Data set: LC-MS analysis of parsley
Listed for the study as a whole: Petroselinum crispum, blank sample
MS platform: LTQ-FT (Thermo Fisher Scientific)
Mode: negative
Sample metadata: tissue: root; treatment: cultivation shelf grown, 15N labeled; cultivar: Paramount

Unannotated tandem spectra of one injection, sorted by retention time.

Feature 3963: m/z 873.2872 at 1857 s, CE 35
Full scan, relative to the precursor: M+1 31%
411.185 | 986
438.836 | 261
460.495 | 410
541.222 | 296
543.281 | 556
574.510 | 272
636.948 | 713
655.279 | 735
705.296 | 550
743.354 | 557
811.276 | 227
829.771 | 621
855.086 | 999
855.838 | 417

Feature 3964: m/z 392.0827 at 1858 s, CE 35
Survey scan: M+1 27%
143.175 | 50
164.008 | 49
258.940 | 118
272.226 | 70
292.986 | 91
293.897 | 70
303.161 | 205
304.285 | 190
329.126 | 141
346.251 | 54
348.096 | 999
373.107 | 161
374.243 | 261
375.196 | 90

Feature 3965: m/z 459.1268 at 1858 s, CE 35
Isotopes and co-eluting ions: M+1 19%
129.077 | 102
166.928 | 33
244.965 | 61
253.073 | 81
297.103 | 999
309.165 | 218
323.074 | 32
329.230 | 250
343.338 | 33
363.355 | 34
367.199 | 53
373.378 | 44
413.175 | 794
441.176 | 89

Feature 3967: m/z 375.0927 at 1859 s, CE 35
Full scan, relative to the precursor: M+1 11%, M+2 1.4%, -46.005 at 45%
329.228 | 999

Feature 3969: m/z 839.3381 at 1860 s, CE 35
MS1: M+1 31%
411.356 | 533
470.398 | 120
509.296 | 244
565.494 | 135
597.396 | 118
601.771 | 352
677.290 | 219
706.085 | 999
725.306 | 340
741.613 | 132
753.009 | 300
812.003 | 873
820.548 | 852
821.153 | 500

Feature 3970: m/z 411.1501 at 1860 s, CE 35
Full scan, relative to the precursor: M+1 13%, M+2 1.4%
157.049 | 149
167.073 | 325
175.033 | 278
175.907 | 125
235.085 | 509
236.186 | 518
329.104 | 656
350.204 | 161
351.170 | 114
352.289 | 527
353.325 | 123
369.233 | 306
394.243 | 999
395.254 | 524

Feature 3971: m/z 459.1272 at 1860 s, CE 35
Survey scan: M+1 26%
128.910 | 153
253.254 | 45
290.906 | 70
297.112 | 999
305.218 | 44
309.179 | 377
329.179 | 290
367.146 | 52
371.287 | 49
375.424 | 35
412.407 | 94
413.171 | 910
414.929 | 83
441.300 | 126

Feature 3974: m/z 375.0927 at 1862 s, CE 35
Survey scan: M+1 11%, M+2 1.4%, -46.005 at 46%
329.164 | 999

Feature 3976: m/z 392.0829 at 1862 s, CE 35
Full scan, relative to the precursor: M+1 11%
112.842 | 410
125.056 | 412
229.142 | 337
259.084 | 990
260.254 | 999
283.216 | 328
294.272 | 365
302.986 | 481
304.105 | 659
333.140 | 788
346.124 | 396
348.676 | 691
374.130 | 679
375.421 | 297

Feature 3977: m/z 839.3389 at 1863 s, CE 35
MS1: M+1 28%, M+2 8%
338.316 | 345
343.205 | 420
377.145 | 406
411.451 | 786
507.172 | 320
523.133 | 494
613.435 | 409
708.470 | 337
720.611 | 525
750.888 | 664
786.226 | 899
793.117 | 297
809.164 | 399
821.411 | 999

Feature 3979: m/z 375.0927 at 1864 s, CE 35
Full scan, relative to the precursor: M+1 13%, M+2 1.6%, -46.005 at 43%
329.186 | 999

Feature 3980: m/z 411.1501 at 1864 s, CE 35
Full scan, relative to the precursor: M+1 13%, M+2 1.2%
128.891 | 83
157.006 | 233
161.062 | 153
175.064 | 332
235.160 | 999
241.210 | 58
279.130 | 41
293.217 | 197
331.244 | 68
349.165 | 375
351.222 | 832
365.209 | 142
375.260 | 157
393.236 | 867

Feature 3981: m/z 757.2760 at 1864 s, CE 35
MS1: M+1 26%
295.067 | 59
329.156 | 719
411.072 | 27
427.325 | 999
547.273 | 27
595.244 | 50
625.211 | 50
641.490 | 24
713.265 | 59
734.470 | 82
739.426 | 144
743.684 | 33

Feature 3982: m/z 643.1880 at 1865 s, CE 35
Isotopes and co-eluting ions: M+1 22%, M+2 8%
276.880 | 40
312.999 | 192
329.219 | 999
439.196 | 38
467.318 | 57
484.880 | 42
521.082 | 51
527.541 | 50
581.425 | 34
583.311 | 43
597.093 | 44
599.316 | 221
621.057 | 55
625.206 | 70

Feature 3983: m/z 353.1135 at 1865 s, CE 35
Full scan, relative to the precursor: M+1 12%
138.977 | 963
169.133 | 69
189.185 | 69
197.059 | 29
225.168 | 54
261.155 | 256
279.079 | 999
291.093 | 485
293.261 | 58
305.165 | 64
308.911 | 158
317.249 | 61
323.142 | 211
335.177 | 257

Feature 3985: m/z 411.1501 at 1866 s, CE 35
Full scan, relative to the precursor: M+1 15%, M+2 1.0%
157.012 | 177
161.017 | 119
174.913 | 384
235.168 | 823
240.970 | 50
242.925 | 51
293.304 | 72
305.248 | 56
349.130 | 207
351.227 | 812
365.270 | 322
367.301 | 59
375.083 | 116
393.190 | 999

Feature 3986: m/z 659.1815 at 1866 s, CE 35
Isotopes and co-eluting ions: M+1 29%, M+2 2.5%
329.188 | 999
410.386 | 31
490.837 | 33
497.259 | 37
543.220 | 28
563.272 | 49
567.029 | 21
571.310 | 30
623.070 | 28
626.513 | 28
641.105 | 89
641.717 | 43

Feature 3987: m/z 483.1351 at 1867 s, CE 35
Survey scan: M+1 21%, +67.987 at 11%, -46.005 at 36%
439.227 | 999

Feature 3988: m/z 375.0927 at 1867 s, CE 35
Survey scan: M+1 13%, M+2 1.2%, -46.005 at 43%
146.950 | 32
172.854 | 51
196.133 | 21
245.112 | 52
259.989 | 22
286.034 | 21
297.162 | 54
306.176 | 46
314.206 | 42
328.318 | 40
330.254 | 999
341.353 | 133
356.196 | 24
358.240 | 56

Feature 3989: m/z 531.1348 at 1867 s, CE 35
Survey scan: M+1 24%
178.084 | 101
193.059 | 999
337.213 | 42
478.278 | 32
485.060 | 34
513.205 | 49

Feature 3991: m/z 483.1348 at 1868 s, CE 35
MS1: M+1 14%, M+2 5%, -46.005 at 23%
439.284 | 999

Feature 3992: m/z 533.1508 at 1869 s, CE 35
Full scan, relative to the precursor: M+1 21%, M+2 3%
175.052 | 34
193.060 | 37
195.114 | 999
319.134 | 34
337.161 | 258
343.219 | 23
357.202 | 122
471.326 | 105
489.273 | 40
515.295 | 161

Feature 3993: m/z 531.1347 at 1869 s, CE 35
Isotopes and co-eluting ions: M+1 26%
178.030 | 67
193.099 | 999
337.223 | 34

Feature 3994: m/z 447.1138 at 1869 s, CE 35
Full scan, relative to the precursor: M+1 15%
151.120 | 251
152.010 | 366
153.017 | 185
161.037 | 278
163.013 | 470
177.046 | 264
179.049 | 227
207.052 | 272
224.962 | 97
271.053 | 624
297.191 | 162
315.138 | 999
403.380 | 229
429.121 | 334

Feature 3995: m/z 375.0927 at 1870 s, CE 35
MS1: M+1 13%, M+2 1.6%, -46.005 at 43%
147.054 | 540
157.114 | 212
178.029 | 216
214.998 | 171
242.138 | 352
269.941 | 262
287.977 | 449
297.204 | 374
319.871 | 221
329.240 | 329
330.250 | 999
332.303 | 293
340.999 | 336
357.954 | 755

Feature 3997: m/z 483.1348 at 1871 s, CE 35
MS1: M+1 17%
439.250 | 999

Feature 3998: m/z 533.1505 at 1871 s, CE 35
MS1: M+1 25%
174.978 | 33
181.048 | 26
193.026 | 37
194.180 | 36
195.013 | 999
277.093 | 25
319.191 | 28
337.173 | 278
339.232 | 24
357.265 | 66
469.232 | 20
471.387 | 107
489.315 | 67
515.299 | 227

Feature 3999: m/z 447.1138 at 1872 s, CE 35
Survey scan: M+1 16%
151.057 | 206
151.999 | 376
161.035 | 202
163.040 | 278
177.016 | 252
179.028 | 235
193.045 | 85
207.056 | 371
218.987 | 126
271.140 | 454
297.125 | 186
315.185 | 999
403.278 | 255
429.303 | 162

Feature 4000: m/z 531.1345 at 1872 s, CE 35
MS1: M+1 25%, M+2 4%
177.972 | 81
193.027 | 999
337.173 | 40
439.153 | 20
484.959 | 26

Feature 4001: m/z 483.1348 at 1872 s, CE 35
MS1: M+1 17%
158.910 | 31
321.178 | 22
341.147 | 20
439.209 | 999
440.276 | 640
465.257 | 69
